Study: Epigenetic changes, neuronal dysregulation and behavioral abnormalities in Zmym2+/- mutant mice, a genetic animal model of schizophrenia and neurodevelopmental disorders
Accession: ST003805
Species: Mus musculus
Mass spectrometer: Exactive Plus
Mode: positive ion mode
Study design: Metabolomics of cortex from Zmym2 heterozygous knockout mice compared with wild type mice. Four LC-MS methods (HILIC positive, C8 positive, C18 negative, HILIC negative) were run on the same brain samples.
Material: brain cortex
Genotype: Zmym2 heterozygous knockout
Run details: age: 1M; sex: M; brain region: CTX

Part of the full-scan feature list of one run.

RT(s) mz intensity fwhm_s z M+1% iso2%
271 223.063 5.8e5 3 1 4 10
271 285.242 3.4e5 5 1 20 -
271 411.094 2.5e5 3 1 28 16
271 281.051 1.7e5 3 - - -
271 307.262 7.8e4 6 - - -
272 224.063 9.2e4 3 - - -
272 329.172 8.3e4 8 - - -
272 328.321 6.9e5 3 1 21 -
272 570.283 6.7e5 4 1 32 8
272 342.300 2.4e5 4 1 21 -
272 307.190 2.4e5 7 1 20 -
272 592.265 1.0e5 3 1 35 -
272 413.266 1.5e5 145 - - -
273 272.258 6.3e5 5 - - -
273 261.242 1.6e5 3 1 19 -
273 305.268 1.5e5 3 1 18 -
273 322.295 1.3e5 3 - - -
273 366.321 1.2e5 3 - - -
274 498.400 1.4e5 3 1 27 -
274 586.452 8.2e4 3 1 34 -
274 349.294 7.3e4 3 - - -
274 410.347 1.5e5 3 1 24 -
274 542.426 1.2e5 3 1 28 -
274 311.164 8.2e4 3 - - -
274 448.342 4.0e5 3 1 28 -
274 360.311 3.9e5 3 1 22 -
274 294.240 3.7e5 5 1 18 -
274 454.374 1.6e5 3 1 21 -
274 363.251 1.0e5 6 - - -
275 448.363 6.0e5 3 1 26 -
275 494.324 4.3e5 5 1 28 -
275 341.269 1.1e5 4 1 24 -
275 422.347 9.9e4 5 - - -
275 254.248 8.7e4 3 - - -
275 536.416 7.9e4 3 - - -
275 470.254 5.3e5 3 1 32 6
275 475.209 3.5e5 3 1 31 -
275 492.389 2.7e5 3 1 33 -
275 355.284 2.3e5 5 1 25 -
275 273.262 1.1e5 5 - - -
275 484.270 9.2e4 3 1 39 -
275 491.183 7.4e4 3 - - -
275 510.400 7.4e4 5 - - -
275 253.252 1.0e5 5 - - -
276 299.258 6.0e5 4 1 20 -
276 321.240 5.3e5 5 1 21 -
276 281.247 3.4e5 5 1 18 -
276 466.374 1.1e5 6 - - -
276 502.347 1.0e5 2 - - -
276 250.214 7.4e4 4 - - -
276 394.329 9.6e4 3 - - -
276 263.237 9.5e4 5 - - -
276 315.253 8.3e4 3 - - -
276 377.266 8.0e4 4 - - -
276 252.045 2.9e5 95 - - -
276 360.362 2.7e5 3 1 35 -
276 340.284 5.6e5 3 1 20 -
276 524.361 1.1e5 3 - - -
276 507.369 7.7e4 4 2 61 -
277 228.232 6.4e5 5 1 15 -
277 480.335 3.1e5 3 2 50 -
277 436.309 4.9e5 4 2 53 -
277 854.583 4.8e5 3 1 43 14
277 458.321 4.3e5 4 2 43 -
277 349.181 4.1e5 3 1 18 -
277 898.610 2.0e5 3 1 40 19
277 502.849 1.0e5 3 - - -
277 293.209 7.2e4 4 - - -
277 371.162 3.4e5 3 1 23 -
277 354.336 1.2e5 3 - - -
277 463.342 9.5e4 3 - - -
277 474.309 9.5e4 3 - - -
277 942.636 8.7e4 5 1 48 -
277 353.268 5.8e5 4 1 30 6
277 419.277 5.3e5 3 1 28 -
277 375.250 5.0e5 3 1 24 -
277 330.300 4.2e5 6 1 24 -
277 456.140 1.6e5 3 - - -
277 455.348 1.3e5 3 - - -
277 681.487 1.1e5 4 - - -
277 392.784 1.0e5 3 - - -
277 529.374 8.9e4 4 - - -
277 486.350 8.7e4 4 - - -
277 236.059 8.4e4 40 - - -
277 614.484 7.2e4 4 - - -
278 428.337 5.6e5 3 - - -
278 411.322 3.3e5 3 1 33 -
278 271.154 3.0e5 3 - - -
278 352.282 2.6e5 4 - - -
278 442.325 2.2e5 3 - - -
278 473.366 1.4e5 4 - - -
278 392.287 2.4e5 150 - - -
278 551.355 9.4e4 5 - - -
278 464.306 8.7e4 3 - - -
278 680.484 4.9e5 3 - - -
278 485.346 3.0e5 3 - - -
278 578.276 7.9e4 3 - - -
278 374.253 2.5e5 3 - - -
278 269.138 2.4e5 3 1 20 -
278 637.461 1.2e5 3 - - -
